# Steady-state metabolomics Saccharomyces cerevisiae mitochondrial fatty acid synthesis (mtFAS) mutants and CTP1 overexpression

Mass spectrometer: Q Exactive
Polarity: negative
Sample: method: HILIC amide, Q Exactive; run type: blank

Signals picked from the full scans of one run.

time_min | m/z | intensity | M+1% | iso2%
1.33 | 175.026 | 1.4e6 | - | -
1.33 | 137.047 | 1.3e6 | - | -
1.34 | 106.005 | 1.8e6 | - | -
1.34 | 80.002 | 1.7e6 | - | -
1.35 | 132.040 | 3.4e6 | - | -
1.35 | 263.105 | 3.0e6 | - | -
1.35 | 305.127 | 2.8e6 | - | -
1.35 | 303.111 | 2.3e6 | - | -
1.35 | 317.127 | 2.2e6 | - | -
1.35 | 90.013 | 1.9e6 | - | -
1.35 | 238.092 | 1.6e6 | - | -
1.35 | 220.063 | 1.4e6 | - | -
1.36 | 82.041 | 8.8e6 | - | -
1.36 | 82.030 | 6.9e6 | - | -
1.36 | 91.033 | 3.1e6 | - | -
1.36 | 121.056 | 1.9e6 | - | -
1.36 | 180.078 | 1.5e6 | - | -
1.38 | 279.111 | 2.8e6 | - | -
1.38 | 228.100 | 1.6e6 | - | -
1.38 | 253.103 | 1.5e6 | - | -
1.38 | 309.122 | 1.5e6 | - | -
1.38 | 82.030 | 7.4e6 | - | -
1.38 | 107.038 | 5.8e6 | - | -
1.38 | 146.047 | 3.5e6 | - | -
1.38 | 262.084 | 2.2e6 | - | -
1.38 | 251.068 | 1.5e6 | - | -
1.38 | 156.040 | 1.3e6 | - | -
1.39 | 134.895 | 5.4e6 | - | -
1.39 | 268.095 | 3.0e6 | - | -
1.39 | 226.093 | 2.3e6 | - | -
1.39 | 331.142 | 1.5e6 | - | -
1.39 | 220.063 | 1.4e6 | - | -
1.39 | 236.069 | 1.4e6 | - | -
1.39 | 207.042 | 1.3e6 | - | -
1.39 | 210.042 | 1.3e6 | - | -
1.40 | 133.016 | 2.6e6 | - | -
1.40 | 183.042 | 1.7e6 | - | -
1.40 | 169.040 | 1.4e6 | - | -
1.40 | 254.116 | 2.1e6 | - | -
1.41 | 219.089 | 1.7e6 | - | -
1.41 | 117.021 | 6.0e6 | - | -
1.41 | 106.037 | 4.2e6 | - | -
1.41 | 174.042 | 3.2e6 | - | -
1.41 | 102.010 | 2.8e6 | - | -
1.41 | 97.005 | 2.3e6 | - | -
1.41 | 142.016 | 1.7e6 | - | -
1.41 | 140.047 | 1.5e6 | - | -
1.42 | 134.895 | 8.2e6 | - | -
1.42 | 141.021 | 6.6e6 | - | -
1.42 | 128.013 | 1.4e6 | - | -
1.42 | 148.015 | 1.4e6 | - | -
1.42 | 82.030 | 8.7e6 | - | -
1.42 | 81.046 | 5.8e6 | - | -
1.42 | 106.037 | 2.8e6 | - | -
1.43 | 136.056 | 1.5e6 | - | -
1.46 | 283.264 | 2.3e6 | - | -
1.46 | 141.021 | 8.9e6 | - | -
1.46 | 107.038 | 8.1e6 | - | -
1.46 | 117.021 | 7.8e6 | - | -
1.46 | 82.041 | 7.0e6 | - | -
1.46 | 131.041 | 5.2e6 | - | -
1.46 | 118.005 | 4.2e6 | - | -
1.46 | 106.037 | 4.0e6 | - | -
1.46 | 197.058 | 3.9e6 | - | -
1.46 | 145.016 | 3.8e6 | - | -
1.46 | 102.010 | 3.6e6 | - | -
1.46 | 174.042 | 3.1e6 | - | -
1.46 | 124.015 | 3.0e6 | - | -
1.46 | 130.029 | 2.3e6 | - | -
1.46 | 197.066 | 1.8e6 | - | -
1.46 | 106.049 | 1.8e6 | - | -
1.46 | 106.035 | 1.7e6 | - | -
1.49 | 82.041 | 8.2e6 | - | -
1.50 | 158.047 | 8.4e6 | - | -
1.50 | 115.030 | 8.3e6 | - | -
1.50 | 82.030 | 7.7e6 | - | -
1.50 | 170.047 | 7.2e6 | - | -
1.50 | 121.041 | 7.1e6 | - | -
1.50 | 159.031 | 7.1e6 | - | -
1.50 | 158.072 | 7.0e6 | - | -
1.50 | 223.074 | 6.3e6 | - | -
1.50 | 117.021 | 6.3e6 | - | -
1.50 | 141.021 | 5.9e6 | - | -
1.50 | 119.062 | 5.5e6 | - | -
1.50 | 110.036 | 5.4e6 | - | -
1.50 | 200.058 | 5.4e6 | - | -
1.50 | 81.046 | 5.3e6 | - | -
1.50 | 205.073 | 5.2e6 | - | -
1.50 | 190.073 | 4.9e6 | - | -
1.50 | 104.026 | 4.9e6 | - | -
1.50 | 108.021 | 4.7e6 | - | -
1.50 | 195.068 | 4.6e6 | - | -
1.50 | 164.047 | 4.5e6 | - | -
1.50 | 144.044 | 4.5e6 | - | -
1.50 | 134.060 | 4.3e6 | - | -
1.50 | 117.046 | 4.1e6 | - | -
1.50 | 144.020 | 3.9e6 | - | -
1.50 | 212.058 | 3.9e6 | - | -
1.50 | 133.060 | 3.8e6 | - | -
1.50 | 135.031 | 3.8e6 | - | -
1.50 | 146.047 | 3.6e6 | - | -
1.50 | 123.020 | 3.4e6 | - | -
1.50 | 106.045 | 3.4e6 | - | -
1.50 | 208.063 | 3.3e6 | - | -
1.50 | 129.046 | 3.3e6 | - | -
1.50 | 129.033 | 3.1e6 | - | -
1.50 | 99.020 | 3.1e6 | - | -
1.50 | 119.036 | 3.0e6 | - | -
1.50 | 235.074 | 2.9e6 | - | -
1.50 | 154.041 | 2.8e6 | - | -
1.50 | 250.084 | 2.8e6 | - | -
1.50 | 197.058 | 2.7e6 | - | -
1.50 | 174.042 | 2.7e6 | - | -
1.50 | 176.058 | 2.7e6 | - | -
1.50 | 124.015 | 2.7e6 | - | -
1.50 | 276.100 | 2.6e6 | - | -
1.50 | 77.014 | 2.6e6 | - | -
1.50 | 185.071 | 2.5e6 | - | -
1.50 | 239.069 | 2.5e6 | - | -
1.50 | 140.026 | 2.5e6 | - | -
1.50 | 103.031 | 2.2e6 | - | -
1.50 | 167.036 | 2.2e6 | - | -
1.50 | 103.018 | 2.1e6 | - | -
1.50 | 133.056 | 2.1e6 | - | -
1.50 | 95.062 | 1.9e6 | - | -
1.50 | 198.042 | 1.9e6 | - | -
1.50 | 262.084 | 1.8e6 | - | -
1.50 | 106.049 | 1.7e6 | - | -
1.50 | 221.058 | 1.7e6 | - | -
1.50 | 143.049 | 1.7e6 | - | -
1.50 | 160.088 | 1.6e6 | - | -
1.50 | 105.034 | 1.6e6 | - | -
1.50 | 123.031 | 1.5e6 | - | -
1.50 | 185.058 | 1.4e6 | - | -
1.50 | 211.082 | 1.4e6 | - | -
1.50 | 168.057 | 1.6e6 | - | -
1.50 | 215.057 | 1.5e6 | - | -
1.52 | 82.041 | 7.5e6 | - | -
1.52 | 117.021 | 7.4e6 | - | -
1.52 | 141.021 | 6.3e6 | - | -
1.52 | 158.055 | 4.5e6 | - | -
1.52 | 186.042 | 2.7e6 | - | -
1.52 | 209.058 | 2.6e6 | - | -
1.52 | 290.116 | 2.3e6 | - | -
1.52 | 224.058 | 2.2e6 | - | -
1.52 | 211.063 | 2.0e6 | - | -
1.52 | 110.073 | 1.9e6 | - | -
1.52 | 332.137 | 1.6e6 | - | -
1.52 | 236.069 | 1.5e6 | - | -
1.52 | 188.066 | 1.4e6 | - | -
1.53 | 136.892 | 3.6e6 | - | -
1.54 | 102.010 | 3.4e6 | - | -
1.54 | 94.041 | 3.2e6 | - | -
1.54 | 121.056 | 2.4e6 | - | -
1.54 | 156.032 | 2.2e6 | - | -
1.54 | 183.031 | 2.0e6 | - | -
1.54 | 118.045 | 1.5e6 | - | -
1.54 | 123.040 | 1.3e6 | - | -
1.55 | 168.032 | 2.3e6 | - | -
1.55 | 303.111 | 2.3e6 | - | -
1.55 | 217.073 | 2.2e6 | - | -
1.55 | 114.010 | 2.0e6 | - | -
1.55 | 183.042 | 1.8e6 | - | -
1.55 | 156.040 | 1.3e6 | - | -
1.55 | 108.021 | 5.6e6 | - | -
1.55 | 118.005 | 3.9e6 | - | -
1.55 | 154.062 | 1.4e6 | - | -
1.55 | 182.072 | 1.4e6 | - | -
1.58 | 82.030 | 7.8e6 | - | -
1.58 | 117.021 | 7.6e6 | - | -
1.58 | 144.020 | 5.0e6 | - | -
1.58 | 132.021 | 4.3e6 | - | -
1.58 | 114.010 | 3.1e6 | - | -
1.58 | 189.042 | 2.4e6 | - | -
1.58 | 119.049 | 2.3e6 | - | -
1.58 | 103.030 | 2.3e6 | - | -
1.58 | 120.060 | 2.2e6 | - | -
1.58 | 134.040 | 2.1e6 | - | -
1.58 | 170.047 | 8.9e6 | - | -
1.58 | 141.021 | 8.8e6 | - | -
1.58 | 149.047 | 8.8e6 | - | -
1.58 | 146.055 | 5.0e6 | - | -
1.58 | 146.047 | 4.9e6 | - | -
1.58 | 144.044 | 4.8e6 | - | -
1.58 | 276.100 | 4.0e6 | - | -
1.58 | 124.015 | 3.6e6 | - | -
1.58 | 145.016 | 3.6e6 | - | -
1.58 | 106.037 | 3.5e6 | - | -
1.58 | 102.010 | 3.4e6 | - | -
1.58 | 111.020 | 3.1e6 | - | -
1.58 | 77.014 | 3.0e6 | - | -
1.58 | 167.036 | 2.8e6 | - | -
1.58 | 209.058 | 2.7e6 | - | -
1.58 | 103.018 | 2.6e6 | - | -
1.58 | 133.016 | 2.6e6 | - | -
1.58 | 156.032 | 2.6e6 | - | -
1.58 | 140.025 | 2.5e6 | - | -
1.58 | 180.032 | 2.4e6 | - | -
1.58 | 215.069 | 2.3e6 | - | -
1.58 | 214.093 | 2.2e6 | - | -
